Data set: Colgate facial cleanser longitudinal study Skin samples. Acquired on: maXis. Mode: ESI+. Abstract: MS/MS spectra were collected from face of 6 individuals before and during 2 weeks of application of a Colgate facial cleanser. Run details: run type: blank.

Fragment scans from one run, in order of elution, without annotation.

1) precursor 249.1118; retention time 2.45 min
# m/z | Height
107.051 | 100
159.080 | 61
160.083 | 52
213.112 | 51
204.078 | 48
193.062 | 47
232.092 | 45
209.034 | 43
221.121 | 42
97.034 | 40
189.128 | 39
173.064 | 38
189.082 | 38
221.077 | 38
187.073 | 37
153.063 | 34
98.976 | 34
201.018 | 34
184.048 | 31
218.081 | 31
152.054 | 28
172.047 | 28
237.016 | 28
165.148 | 28
133.054 | 27
143.077 | 27
233.080 | 27
203.064 | 26
219.096 | 26
217.075 | 22
129.078 | 21
162.101 | 20
240.051 | 15
169.052 | 13
170.990 | 8
194.152 | 8

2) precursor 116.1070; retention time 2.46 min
# m/z | Height
116.107 | 100
75.024 | 15

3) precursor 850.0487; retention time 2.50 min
# m/z | Height
808.001 | 100
850.049 | 40
808.993 | 15
675.980 | 15
359.943 | 11
319.935 | 9
543.957 | 9
695.991 | 6
227.924 | 6
389.096 | 5
467.116 | 5
203.105 | 5
288.005 | 5
362.925 | 5
319.902 | 4
235.020 | 4
265.144 | 4
431.943 | 4
467.202 | 4
268.122 | 4
368.974 | 4
279.021 | 4
303.978 | 4
563.978 | 4
438.100 | 4
564.952 | 4
332.098 | 4
432.935 | 4
196.982 | 3
808.880 | 3
539.189 | 3
655.968 | 3
300.930 | 3
431.964 | 3
503.125 | 3
247.933 | 3

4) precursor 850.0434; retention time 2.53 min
# m/z | Height
808.001 | 100
808.997 | 21
412.955 | 6
563.969 | 6
219.102 | 5
523.949 | 5
676.992 | 5
431.933 | 4
299.932 | 4
167.073 | 4
675.978 | 4
254.967 | 4
519.121 | 4
501.011 | 4
649.125 | 4
175.152 | 3
471.954 | 3
187.083 | 3
229.915 | 3
606.204 | 3
629.940 | 3
215.069 | 3
304.921 | 3
297.136 | 3
428.132 | 3
209.121 | 3
327.988 | 3
436.944 | 3
226.999 | 3
289.933 | 3
307.080 | 3
373.155 | 3
507.133 | 3
318.139 | 3
328.088 | 3
679.024 | 3

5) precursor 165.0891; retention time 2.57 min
# m/z | Height
165.091 | 100
163.022 | 14

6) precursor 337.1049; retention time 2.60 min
# m/z | Height
337.100 | 100
218.095 | 19
273.039 | 15
128.119 | 14
293.174 | 13
89.061 | 12
279.119 | 12
171.078 | 12
132.058 | 11
290.079 | 11
189.084 | 10
233.112 | 10
127.033 | 9
181.082 | 9
296.157 | 9
335.214 | 8
134.102 | 7
216.065 | 6
318.204 | 4
179.121 | 4
319.116 | 2

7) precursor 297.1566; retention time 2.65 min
# m/z | Height
211.070 | 100
279.138 | 83
257.244 | 34
295.111 | 32
295.145 | 29
281.147 | 28
182.068 | 26
280.150 | 26
225.092 | 21
203.147 | 20
279.175 | 19
129.085 | 19
170.054 | 19
281.096 | 19
195.201 | 18
115.037 | 18
209.114 | 17
185.078 | 17
233.133 | 17
277.112 | 17
212.074 | 16
255.062 | 15
257.036 | 15
97.100 | 14
295.201 | 14
219.061 | 14
225.989 | 14
249.085 | 14
183.135 | 13
227.070 | 13
239.225 | 13
281.184 | 12
233.033 | 11
179.210 | 8
92.884 | 4

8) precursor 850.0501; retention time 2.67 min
# m/z | Height
808.003 | 100
850.052 | 42
808.994 | 24
605.222 | 14
675.980 | 13
448.152 | 7
267.110 | 7
635.977 | 6
248.911 | 6
606.249 | 6
335.179 | 5
434.982 | 5
267.165 | 4
196.099 | 4
459.118 | 4
339.939 | 4
317.938 | 4
378.222 | 4
810.021 | 4
158.994 | 4
175.986 | 4
249.143 | 4
259.055 | 4
609.218 | 4
481.997 | 4
583.966 | 3
299.921 | 3
245.928 | 3
529.190 | 3
812.863 | 3
396.129 | 3
565.238 | 3
219.096 | 3
323.117 | 3
655.968 | 3
237.114 | 3

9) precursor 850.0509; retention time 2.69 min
# m/z | Height
807.999 | 100
850.053 | 53
809.007 | 22
605.220 | 19
675.979 | 13
319.940 | 10
543.956 | 9
606.223 | 7
655.993 | 6
175.993 | 6
810.001 | 5
267.121 | 5
177.065 | 5
771.967 | 4
677.017 | 4
205.086 | 4
482.971 | 4
441.991 | 4
213.050 | 4
411.948 | 4
330.234 | 4
359.961 | 4
457.930 | 4
184.060 | 3
314.144 | 3
453.917 | 3
456.933 | 3
273.073 | 3
519.166 | 3
266.136 | 3
267.164 | 3
348.010 | 3
460.977 | 3
229.019 | 3
297.130 | 3
343.123 | 3

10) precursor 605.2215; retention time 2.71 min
# m/z | Height
605.225 | 100
249.117 | 8
250.116 | 4
590.202 | 3
602.209 | 3
279.094 | 3
323.183 | 3
181.046 | 2
591.211 | 2
496.166 | 2
167.069 | 2
398.129 | 2
176.104 | 2
272.073 | 2
397.132 | 2
266.053 | 2
521.174 | 2
275.083 | 2
602.726 | 2
326.268 | 2
587.195 | 2
353.076 | 2
543.118 | 2
204.078 | 2
184.067 | 2
482.092 | 2
328.185 | 2
365.132 | 2
369.124 | 2
259.097 | 2
430.096 | 2
333.075 | 2
187.082 | 2
441.122 | 1
237.028 | 1
375.161 | 1

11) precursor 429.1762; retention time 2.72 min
# m/z | Height
251.129 | 100
233.114 | 46
179.051 | 14
269.129 | 11
201.090 | 11
207.102 | 11
252.136 | 10
181.087 | 9
221.122 | 9
220.104 | 8
157.072 | 8
249.106 | 7
131.048 | 7
133.047 | 7
191.014 | 7
249.080 | 7
173.089 | 7
157.106 | 6
193.071 | 6
235.105 | 6
427.183 | 6
249.148 | 6
128.990 | 6
151.072 | 6
279.045 | 6
174.071 | 5
216.129 | 5
222.124 | 5
427.230 | 5
149.059 | 5
181.054 | 5
215.068 | 5
233.145 | 5
376.259 | 5
219.111 | 5
139.077 | 4

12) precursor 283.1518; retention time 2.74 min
# m/z | Height
283.149 | 100
265.134 | 41
267.156 | 24
181.050 | 23
251.124 | 17
225.112 | 16
281.134 | 13
99.049 | 13
224.168 | 12
127.109 | 12
243.225 | 12
180.075 | 11
249.147 | 11
281.095 | 11
96.053 | 11
153.123 | 10
167.103 | 10
174.968 | 10
160.117 | 10
95.053 | 10
97.103 | 10
123.085 | 9
264.148 | 9
179.139 | 9
213.185 | 9
266.145 | 8
167.066 | 8
181.084 | 8
244.234 | 8
193.145 | 8
195.177 | 8
219.019 | 8
226.106 | 8
141.160 | 7
245.218 | 7
121.029 | 7

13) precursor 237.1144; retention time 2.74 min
# m/z | Height
219.101 | 100
201.091 | 16
136.114 | 14
196.090 | 12
174.060 | 11
177.128 | 10
191.064 | 10
159.079 | 10
170.058 | 10
135.121 | 9
190.095 | 7
189.087 | 6
117.087 | 6
220.108 | 3
129.073 | 3

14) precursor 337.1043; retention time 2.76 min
# m/z | Height
337.106 | 100
135.047 | 11
249.110 | 11
319.154 | 8
119.070 | 8
212.094 | 7
137.060 | 7
160.077 | 7
144.061 | 6
158.992 | 6
221.072 | 6
313.098 | 6
335.222 | 5
139.073 | 5
335.156 | 5
284.126 | 3
239.118 | 3
195.100 | 2
280.221 | 2

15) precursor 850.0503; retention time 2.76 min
# m/z | Height
807.992 | 100
809.023 | 21
675.969 | 20
563.945 | 14
299.916 | 11
605.247 | 11
175.983 | 8
543.949 | 8
339.930 | 8
181.055 | 8
246.918 | 7
285.102 | 7
275.086 | 7
317.936 | 7
297.166 | 7
460.962 | 7
808.975 | 7
189.043 | 7
809.961 | 7
248.907 | 6
283.066 | 6
547.247 | 6
809.573 | 6
255.950 | 6
436.049 | 6
329.968 | 6
491.214 | 5
316.932 | 5
470.943 | 5
487.110 | 5
544.946 | 5
269.929 | 5
301.091 | 5
472.936 | 5
205.112 | 5
219.086 | 5

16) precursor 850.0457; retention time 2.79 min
# m/z | Height
807.999 | 100
850.054 | 47
675.976 | 16
809.002 | 10
319.930 | 7
505.128 | 7
676.991 | 6
391.931 | 5
236.954 | 5
267.132 | 5
655.977 | 5
366.982 | 5
525.234 | 5
248.909 | 4
627.989 | 4
208.073 | 4
563.974 | 4
543.965 | 4
451.955 | 4
478.960 | 4
279.108 | 4
425.223 | 4
577.227 | 4
217.935 | 4
254.974 | 4
341.935 | 4
809.974 | 4
182.962 | 3
255.982 | 3
401.166 | 3
461.997 | 3
206.991 | 3
385.218 | 3
411.997 | 3
411.961 | 3
449.117 | 3

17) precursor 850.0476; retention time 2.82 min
# m/z | Height
807.999 | 100
543.962 | 12
808.976 | 10
675.980 | 9
563.970 | 7
810.035 | 7
267.128 | 6
248.912 | 6
247.936 | 5
451.958 | 5
503.944 | 5
234.973 | 5
809.991 | 5
249.894 | 5
314.120 | 5
299.146 | 5
368.191 | 5
180.047 | 4
266.148 | 4
629.201 | 4
535.143 | 4
505.116 | 4
155.006 | 4
250.119 | 4
249.107 | 4
306.167 | 4
445.069 | 4
237.108 | 4
429.184 | 4
299.929 | 3
790.935 | 3
653.135 | 3
693.964 | 3
243.052 | 3
478.982 | 3
583.984 | 3

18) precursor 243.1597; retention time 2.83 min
# m/z | Height
207.112 | 100
95.090 | 87
127.119 | 84
145.098 | 82
225.136 | 82
184.103 | 78
183.090 | 72
207.145 | 72
179.108 | 67
101.065 | 66
143.103 | 65
227.124 | 60
109.106 | 56
133.103 | 51
165.084 | 45
224.212 | 40
209.105 | 39
85.056 | 36
181.053 | 35
227.289 | 17
177.105 | 11

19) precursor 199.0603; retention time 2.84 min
# m/z | Height
199.057 | 100
140.046 | 88
156.071 | 31
95.086 | 20
139.143 | 19
173.077 | 16
197.072 | 16
123.040 | 15
184.048 | 15
167.036 | 15

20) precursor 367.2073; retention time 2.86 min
# m/z | Height
236.143 | 100
365.150 | 63
365.196 | 36
332.194 | 29
249.158 | 27
218.123 | 26
165.136 | 25
237.138 | 24
349.217 | 22
348.187 | 20
221.121 | 20
219.138 | 19
155.103 | 18
305.188 | 18
136.047 | 17
251.141 | 17
195.060 | 17
269.134 | 17
167.075 | 16
291.156 | 16
365.227 | 16
137.100 | 16
331.142 | 16
178.068 | 15
309.119 | 15
245.142 | 15
233.158 | 14
333.177 | 14
180.103 | 14
334.037 | 14
180.992 | 13
319.156 | 13
132.050 | 11
350.144 | 11
173.095 | 11
211.056 | 11

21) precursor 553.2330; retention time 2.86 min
# m/z | Height
249.113 | 100
267.166 | 25
151.041 | 20
337.107 | 17
309.167 | 16
250.116 | 16
419.174 | 15
297.174 | 15
267.133 | 14
311.141 | 13
251.124 | 13
167.071 | 13
265.149 | 12
283.146 | 12
295.176 | 12
123.045 | 12
213.061 | 12
338.118 | 12
116.072 | 11
182.091 | 11
253.076 | 11
268.156 | 11
164.054 | 10
277.077 | 10
365.141 | 10
374.187 | 10
181.084 | 9
188.083 | 9
205.087 | 9
451.123 | 9
159.086 | 9
306.106 | 9
219.109 | 9
312.142 | 9
416.172 | 9
227.127 | 8

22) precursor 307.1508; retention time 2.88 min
# m/z | Height
307.147 | 100
305.133 | 17
291.197 | 14
289.135 | 13
251.195 | 11
155.066 | 10
282.077 | 10
141.086 | 9
277.100 | 9
109.021 | 9
99.079 | 9
237.024 | 8
115.065 | 8
247.096 | 8
149.129 | 7
182.052 | 7
289.078 | 7
265.102 | 7
288.091 | 6
225.098 | 6
273.152 | 5
270.189 | 4
283.018 | 3

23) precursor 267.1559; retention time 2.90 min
# m/z | Height
267.157 | 100
249.112 | 82
250.115 | 10
187.074 | 5
231.099 | 3
204.074 | 3
159.081 | 3

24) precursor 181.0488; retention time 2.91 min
# m/z | Height
181.051 | 100
171.066 | 10
153.057 | 8
125.063 | 7
96.050 | 6
95.090 | 6
157.975 | 6
163.070 | 5
124.056 | 5
175.978 | 5
163.140 | 4
178.941 | 2

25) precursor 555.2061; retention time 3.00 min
# m/z | Height
181.050 | 100
267.153 | 71
167.070 | 54
181.089 | 48
405.191 | 45
343.101 | 41
182.049 | 39
417.191 | 37
131.045 | 28
308.154 | 28
331.116 | 26
222.125 | 24
249.105 | 22
193.081 | 20
199.057 | 20
309.162 | 20
263.135 | 19
215.074 | 18
223.127 | 18
375.170 | 18
310.171 | 17
85.028 | 16
164.088 | 16
235.074 | 15
407.034 | 15
263.087 | 15
322.138 | 15
265.119 | 14
151.038 | 14
313.072 | 14
435.170 | 14
225.098 | 13
169.078 | 13
232.108 | 13
177.089 | 12
195.105 | 12

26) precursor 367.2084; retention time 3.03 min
# m/z | Height
365.196 | 100
236.137 | 80
365.154 | 49
349.189 | 47
279.158 | 32
158.111 | 27
227.119 | 26
135.084 | 25
351.202 | 23
226.100 | 22
295.220 | 20
170.117 | 20
174.106 | 20
205.124 | 19
221.019 | 19
337.157 | 18
252.131 | 18
308.144 | 18
349.159 | 18
251.124 | 17
281.114 | 16
203.049 | 16
283.132 | 16
324.180 | 15
351.231 | 15
292.075 | 13
218.047 | 13
280.117 | 13
364.015 | 12
312.153 | 11
203.074 | 10
330.178 | 9
298.139 | 8
333.245 | 7
342.717 | 7
140.075 | 5

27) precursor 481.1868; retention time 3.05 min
# m/z | Height
137.061 | 100
285.111 | 73
297.110 | 66
265.085 | 65
433.166 | 64
421.162 | 59
237.090 | 44
267.153 | 43
253.144 | 40
422.164 | 36
181.053 | 34
434.167 | 30
138.067 | 29
315.121 | 27
451.167 | 27
179.069 | 26
152.056 | 25
267.097 | 22
328.099 | 21
249.109 | 21
283.148 | 20
325.111 | 20
235.103 | 19
253.082 | 19
209.119 | 19
165.068 | 19
201.055 | 19
343.129 | 19
218.091 | 18
463.104 | 18
384.144 | 18
286.174 | 18
282.086 | 17
252.077 | 17
479.213 | 17
299.157 | 17

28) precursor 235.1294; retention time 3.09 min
# m/z | Height
235.128 | 100
173.059 | 16
205.082 | 15
194.117 | 11
177.165 | 9
137.096 | 8
217.122 | 8
81.032 | 8
217.157 | 7
193.120 | 6
219.111 | 5
161.070 | 5
203.059 | 5

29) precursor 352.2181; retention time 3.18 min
# m/z | Height
350.180 | 100
335.225 | 93
251.118 | 92
205.126 | 80
127.074 | 77
190.139 | 77
264.098 | 77
317.176 | 77
335.177 | 76
111.082 | 72
241.161 | 72
187.110 | 67
137.051 | 66
168.103 | 66
151.075 | 62
97.069 | 58
303.190 | 58
289.103 | 57
179.102 | 56
155.065 | 55
306.213 | 54
279.115 | 53
320.216 | 52
235.087 | 51
259.140 | 49
329.175 | 47
127.036 | 43
252.117 | 43
251.081 | 42
264.123 | 41
125.063 | 40
336.216 | 40
187.068 | 37
315.385 | 37
331.134 | 37
347.189 | 36

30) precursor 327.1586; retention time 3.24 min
# m/z | Height
325.195 | 100
295.136 | 95
327.162 | 92
207.139 | 63
181.048 | 56
163.077 | 55
111.085 | 37
137.062 | 30
107.083 | 30
308.191 | 30
181.104 | 28
209.155 | 27
201.090 | 26
251.155 | 25
279.161 | 25
163.110 | 25
309.208 | 24
148.094 | 21
153.091 | 21
182.055 | 21
311.201 | 21
325.160 | 21
263.168 | 21
289.209 | 21
139.107 | 21
270.211 | 21
273.193 | 20
233.153 | 19
293.183 | 19
277.255 | 19
123.042 | 19
195.105 | 19
203.105 | 19
153.128 | 18
166.098 | 18
189.097 | 18

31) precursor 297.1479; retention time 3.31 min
# m/z | Height
279.137 | 100
297.151 | 72
211.076 | 32
237.092 | 27
280.145 | 17
107.048 | 16
199.074 | 16
133.064 | 15
279.193 | 13
132.059 | 11
212.077 | 11
261.124 | 11
253.122 | 10
257.241 | 10
261.186 | 9
131.050 | 9
201.124 | 8
157.099 | 8
280.198 | 8
216.155 | 7
151.034 | 7
241.074 | 7
175.032 | 7
177.089 | 6
295.139 | 6
181.121 | 6
111.078 | 6
237.151 | 6
115.074 | 6
219.079 | 6
227.070 | 6
123.044 | 6
137.057 | 6
141.087 | 6
215.138 | 5
225.089 | 5

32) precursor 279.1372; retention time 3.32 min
# m/z | Height
279.141 | 100
107.047 | 29
133.100 | 19
105.069 | 18
263.175 | 17
163.080 | 16
150.101 | 15
131.051 | 15
193.090 | 15
255.026 | 15
235.075 | 14
111.043 | 14
243.155 | 14
168.143 | 14
260.157 | 14
237.092 | 12
262.233 | 12
171.076 | 12
173.129 | 11
238.098 | 11
216.082 | 11
277.096 | 10
213.084 | 10
160.118 | 10
199.073 | 9
211.163 | 9
170.117 | 9
233.147 | 9
257.161 | 8
261.174 | 8
225.088 | 8
207.071 | 4

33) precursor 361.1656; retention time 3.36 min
# m/z | Height
167.068 | 100
163.076 | 72
309.204 | 71
327.216 | 71
189.086 | 58
307.187 | 40
317.138 | 35
254.090 | 32
315.118 | 26
326.207 | 25
141.092 | 25
223.116 | 24
109.102 | 23
149.100 | 23
225.087 | 22
277.185 | 22
197.102 | 21
316.205 | 21
359.183 | 21
135.113 | 21
182.096 | 21
125.101 | 20
181.049 | 19
178.138 | 19
105.069 | 18
343.159 | 18
271.097 | 18
297.117 | 18
316.121 | 18
342.037 | 18
186.141 | 18
341.178 | 18
193.084 | 17
165.091 | 16
193.119 | 16
93.066 | 16

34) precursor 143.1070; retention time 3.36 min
# m/z | Height
125.095 | 100
97.103 | 15
107.077 | 10
98.120 | 8

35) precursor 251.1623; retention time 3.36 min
# m/z | Height
251.161 | 100
171.068 | 14
179.053 | 12
111.120 | 11
232.177 | 11
235.130 | 9
249.140 | 9
205.150 | 9
230.057 | 8
107.073 | 7
135.120 | 7
205.121 | 7
227.056 | 7
125.053 | 7
154.093 | 6
230.000 | 6
176.114 | 6
207.141 | 5

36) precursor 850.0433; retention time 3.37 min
# m/z | Height
808.004 | 100
850.046 | 53
809.011 | 35
675.984 | 16
248.915 | 8
339.944 | 7
563.979 | 7
396.253 | 6
451.943 | 6
218.978 | 6
544.958 | 6
185.134 | 6
607.971 | 6
433.964 | 5
569.184 | 5
313.162 | 5
238.054 | 5
375.157 | 5
566.298 | 5
649.341 | 5
400.069 | 5
131.049 | 5
475.206 | 5
269.121 | 5
81.033 | 5
543.330 | 5
377.196 | 4
263.087 | 4
245.005 | 4
483.252 | 4
179.108 | 4
629.237 | 4
277.084 | 4
521.301 | 4
530.127 | 4
209.152 | 4

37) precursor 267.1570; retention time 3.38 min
# m/z | Height
267.155 | 100
127.073 | 15
231.102 | 13
249.190 | 11
209.190 | 11
252.142 | 10
251.240 | 8
231.143 | 8
249.111 | 8
209.115 | 7
225.043 | 7
247.105 | 7
191.099 | 7
168.074 | 7
188.085 | 6
100.036 | 5
187.106 | 2

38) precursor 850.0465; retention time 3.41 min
# m/z | Height
808.002 | 100
850.041 | 28
809.003 | 28
675.975 | 18
175.995 | 9
319.934 | 9
543.986 | 7
676.963 | 7
515.974 | 6
563.956 | 6
248.914 | 5
227.930 | 5
433.140 | 5
543.955 | 4
291.939 | 4
481.212 | 4
449.955 | 4
386.108 | 4
401.124 | 4
523.971 | 4
254.970 | 4
175.032 | 4
257.928 | 4
398.116 | 4
162.061 | 4
210.931 | 4
415.140 | 4
431.938 | 4
264.090 | 4
343.158 | 4
357.949 | 4
388.150 | 4
218.062 | 4
299.939 | 4
641.232 | 4
173.986 | 3

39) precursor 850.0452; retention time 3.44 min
# m/z | Height
808.000 | 100
850.051 | 28
809.002 | 24
543.965 | 14
675.978 | 14
299.929 | 10
169.110 | 7
233.079 | 6
583.982 | 6
181.045 | 5
655.976 | 5
167.087 | 5
185.095 | 5
563.984 | 5
451.968 | 5
121.027 | 5
175.990 | 5
618.104 | 5
155.056 | 5
340.067 | 4
695.977 | 4
676.979 | 4
245.942 | 4
454.966 | 4
441.187 | 4
830.255 | 4
339.951 | 4
409.948 | 4
499.204 | 4
371.143 | 4
320.925 | 4
378.229 | 4
379.228 | 4
411.933 | 4
236.961 | 4
330.957 | 4

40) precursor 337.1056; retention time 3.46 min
# m/z | Height
337.109 | 100
335.183 | 31
335.138 | 14
190.076 | 14
317.211 | 12
335.109 | 12
244.132 | 12
173.136 | 11
273.142 | 11
97.067 | 11
143.086 | 10
295.267 | 9
324.085 | 9
257.188 | 8
227.060 | 8
320.273 | 8
125.094 | 8
223.137 | 8
283.098 | 8
318.162 | 7
281.028 | 7
119.084 | 7
249.136 | 7
319.151 | 7
275.021 | 6
282.165 | 6
283.197 | 6
115.045 | 4
335.010 | 3
229.163 | 3
335.294 | 3
235.177 | 2
